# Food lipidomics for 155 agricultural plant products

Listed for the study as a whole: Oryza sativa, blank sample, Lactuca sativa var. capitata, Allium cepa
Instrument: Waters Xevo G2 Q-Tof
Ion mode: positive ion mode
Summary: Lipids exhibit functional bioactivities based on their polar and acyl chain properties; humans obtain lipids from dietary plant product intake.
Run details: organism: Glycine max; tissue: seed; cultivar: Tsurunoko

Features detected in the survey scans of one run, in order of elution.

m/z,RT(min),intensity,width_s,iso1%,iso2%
251.1846,2.09,9.4e2,8,-,-
229.1422,2.10,1.5e3,6,-,-
213.1130,2.10,9.1e2,17,-,-
274.1705,2.10,7.8e2,6,-,-
156.1118,2.10,7.3e2,2,-,-
199.0979,2.10,6.9e2,5,-,-
225.1189,2.10,6.7e2,4,-,-
272.1549,2.10,6.0e2,3,-,-
225.1885,2.10,5.5e2,1,-,-
260.1486,2.10,7.7e2,6,-,-
438.3725,2.10,5.9e2,2,-,-
187.0995,2.10,5.6e2,3,-,-
147.9353,2.10,1.4e3,6,-,-
211.0974,2.10,1.0e3,5,-,-
228.1319,2.10,1.0e3,2,-,-
195.1336,2.11,1.2e3,5,-,-
127.0759,2.11,8.0e2,4,-,-
244.1567,2.11,8.0e2,4,-,-
237.1498,2.11,7.3e2,8,-,-
280.1631,2.11,6.6e2,4,-,-
151.1123,2.12,7.0e2,8,-,-
185.1202,2.12,7.0e2,10,-,-
262.1672,2.12,6.3e2,5,-,-
151.0990,2.12,5.7e2,6,-,-
139.0732,2.13,7.4e2,5,-,-
213.1526,2.13,6.6e2,5,-,-
156.0750,2.13,6.4e2,8,-,-
246.1703,2.13,6.4e2,5,-,-
101.0570,2.13,5.8e2,8,-,-
346.2734,2.15,1.4e3,6,-,-
465.3144,2.15,1.4e3,5,-,-
225.1137,2.16,1.6e3,8,-,-
510.3543,2.16,1.4e3,4,-,-
347.2742,2.16,1.0e3,3,-,-
686.3236,2.16,8.9e2,4,-,-
354.3339,2.16,8.0e2,4,-,-
227.2065,2.16,6.1e2,4,-,-
624.4391,2.18,1.8e3,3,-,-
271.1569,2.18,9.8e2,7,-,-
251.1678,2.18,8.3e2,3,-,-
300.1837,2.18,6.6e2,3,-,-
302.1957,2.18,6.2e2,9,-,-
482.3989,2.18,5.9e2,8,-,-
171.1037,2.19,8.1e2,12,-,-
350.3271,2.19,6.2e2,5,-,-
384.3123,2.20,1.2e3,3,-,-
184.0697,2.20,9.8e2,3,-,-
179.0695,2.20,9.7e2,5,-,-
199.1718,2.20,6.1e2,9,-,-
517.2865,2.21,1.4e3,3,-,-
267.1596,2.21,7.7e2,4,-,-
119.0916,2.21,7.6e2,9,-,-
243.1236,2.21,6.4e2,4,-,-
251.1261,2.21,5.5e2,11,-,-
255.1253,2.21,5.4e2,5,-,-
253.1805,2.22,1.3e3,5,-,-
283.2626,2.23,8.5e2,10,-,-
271.1963,2.23,5.7e2,12,-,-
291.1950,2.23,5.6e2,6,-,-
157.0862,2.24,1.1e3,18,-,-
215.1304,2.24,1.1e3,3,-,-
246.1699,2.24,1.1e3,2,-,-
832.5654,2.24,1.2e3,7,-,-
167.1060,2.24,1.1e3,8,-,-
129.1014,2.24,1.0e3,4,-,-
195.1051,2.24,7.6e2,5,-,-
318.1952,2.24,6.4e2,7,-,-
262.1716,2.24,6.2e2,6,-,-
251.1891,2.25,1.0e3,5,-,-
391.2907,2.25,8.2e2,5,-,-
269.1354,2.25,6.9e2,9,-,-
810.5287,2.25,6.5e2,2,-,-
215.1651,2.26,9.4e2,2,-,-
139.0479,2.26,9.0e2,3,-,-
239.1307,2.26,7.5e2,7,-,-
391.2784,2.26,6.6e2,6,-,-
267.1548,2.27,8.3e2,4,-,-
139.0752,2.27,8.3e2,12,-,-
111.0815,2.27,8.2e2,6,-,-
394.3523,2.27,8.2e2,3,-,-
144.9806,2.28,1.6e3,3,-,-
211.0975,2.29,6.5e2,5,-,-
263.2328,2.29,5.7e2,2,-,-
179.1058,2.29,1.2e3,10,-,-
229.1434,2.29,1.1e3,3,-,-
271.1857,2.29,1.0e3,2,-,-
141.0907,2.29,9.5e2,8,-,-
251.1755,2.29,8.4e2,3,-,-
167.0713,2.29,7.0e2,7,-,-
125.0599,2.29,5.6e2,1,-,-
391.2862,2.29,1.1e3,4,-,-
274.1630,2.29,8.9e2,2,-,-
267.1594,2.29,6.6e2,3,-,-
267.1194,2.29,6.0e2,6,-,-
170.1291,2.30,2.0e3,26,-,-
650.4326,2.30,1.3e3,1,-,-
169.1221,2.30,7.7e2,7,-,-
288.1810,2.30,6.8e2,9,-,-
251.1656,2.30,6.6e2,2,-,-
167.1099,2.30,1.2e3,7,-,-
223.1326,2.30,7.5e2,10,-,-
272.1501,2.30,5.8e2,5,-,-
269.2434,2.31,1.2e3,2,-,-
171.1013,2.31,1.0e3,9,-,-
256.2625,2.31,8.0e2,3,-,-
225.1471,2.31,7.1e2,1,-,-
195.1038,2.31,6.1e2,4,-,-
262.1646,2.31,5.5e2,5,-,-
141.0939,2.31,1.1e3,4,-,-
197.1564,2.31,7.7e2,5,-,-
151.0984,2.31,7.5e2,7,-,-
195.1186,2.31,5.5e2,4,-,-
228.1946,2.32,1.8e3,7,-,-
650.4454,2.32,1.3e3,4,-,-
285.1714,2.32,1.1e3,3,-,-
271.1504,2.32,7.5e2,4,-,-
394.2362,2.32,7.5e2,4,-,-
246.1679,2.32,6.7e2,9,-,-
199.1319,2.32,5.7e2,9,-,-
171.1496,2.33,1.1e3,22,-,-
213.1462,2.33,7.2e2,6,-,-
151.0938,2.33,6.9e2,6,-,-
156.1141,2.33,6.0e2,6,-,-
276.1388,2.33,5.8e2,4,-,-
199.0962,2.33,5.6e2,10,-,-
386.3345,2.35,1.9e3,3,-,-
228.1983,2.35,1.3e3,5,-,-
281.2458,2.35,1.2e3,3,-,-
209.1189,2.35,1.1e3,10,-,-
255.1601,2.35,9.4e2,15,-,-
327.1794,2.35,8.0e2,4,-,-
280.1633,2.35,8.0e2,9,-,-
361.2917,2.35,7.7e2,5,-,-
241.1457,2.35,7.5e2,5,-,-
245.2285,2.35,7.0e2,4,-,-
297.2409,2.35,5.9e2,6,-,-
352.3184,2.37,6.7e2,7,-,-
251.1908,2.37,6.1e2,5,-,-
255.1260,2.37,5.7e2,9,-,-
420.3270,2.37,5.5e2,4,-,-
245.1381,2.38,6.7e2,9,-,-
714.4634,2.38,1.2e3,6,-,-
257.1361,2.38,7.8e2,16,-,-
715.4830,2.38,5.9e2,6,-,-
129.0995,2.40,1.0e3,8,-,-
546.3529,2.41,1.5e3,5,-,-
102.0916,2.41,7.7e2,4,-,-
197.1195,2.41,6.6e2,9,-,-
246.1712,2.41,7.7e2,7,-,-
580.3997,2.41,5.8e2,5,-,-
187.0982,2.42,7.9e2,15,-,-
253.1434,2.44,1.2e3,8,-,-
251.1827,2.44,1.1e3,6,-,-
283.2616,2.44,8.9e2,10,-,-
119.0875,2.44,8.4e2,7,-,-
262.1621,2.44,8.1e2,10,-,-
101.0611,2.44,8.1e2,4,-,-
181.1213,2.44,6.5e2,7,-,-
296.2607,2.45,2.2e3,4,-,-
188.9588,2.45,1.8e3,5,-,-
244.1565,2.45,8.3e2,10,-,-
171.1373,2.45,8.0e2,3,-,-
185.0795,2.45,6.6e2,6,-,-
111.0810,2.45,5.6e2,5,-,-
203.0940,2.45,5.4e2,5,-,-
267.1539,2.46,1.2e3,3,-,-
385.1302,2.46,1.2e3,4,-,-
195.1026,2.46,8.1e2,10,-,-
146.9825,2.46,6.9e2,12,-,-
201.1126,2.46,9.2e2,5,-,-
197.1146,2.46,8.5e2,6,-,-
211.0987,2.46,7.1e2,2,-,-
243.1235,2.46,6.8e2,12,-,-
407.2682,2.46,6.4e2,4,-,-
187.1324,2.46,5.8e2,1,-,-
190.9579,2.47,1.6e3,11,-,-
354.3413,2.47,1.0e3,4,-,-
171.1025,2.47,9.7e2,25,-,-
213.1109,2.47,9.5e2,5,-,-
195.1358,2.47,9.4e2,3,-,-
165.0908,2.47,6.0e2,11,-,-
173.0818,2.47,5.7e2,2,-,-
167.1072,2.47,1.2e3,11,-,-
260.1508,2.47,9.3e2,14,-,-
147.9272,2.47,8.9e2,3,-,-
255.1928,2.47,6.9e2,9,-,-
391.2806,2.48,1.1e3,11,-,-
193.1252,2.48,1.0e3,2,-,-
504.3076,2.48,9.7e2,1,-,-
153.0908,2.48,9.4e2,5,-,-
157.0888,2.48,7.5e2,1,-,-
115.0769,2.48,7.4e2,6,-,-
141.0926,2.48,6.8e2,4,-,-
228.1954,2.48,2.1e3,14,-,-
211.1337,2.48,1.9e3,29,-,-
288.1791,2.48,1.1e3,3,-,-
215.1258,2.48,9.6e2,4,-,-
255.1567,2.48,9.1e2,2,-,-
269.1753,2.48,6.6e2,4,-,-
293.1728,2.48,6.4e2,4,-,-
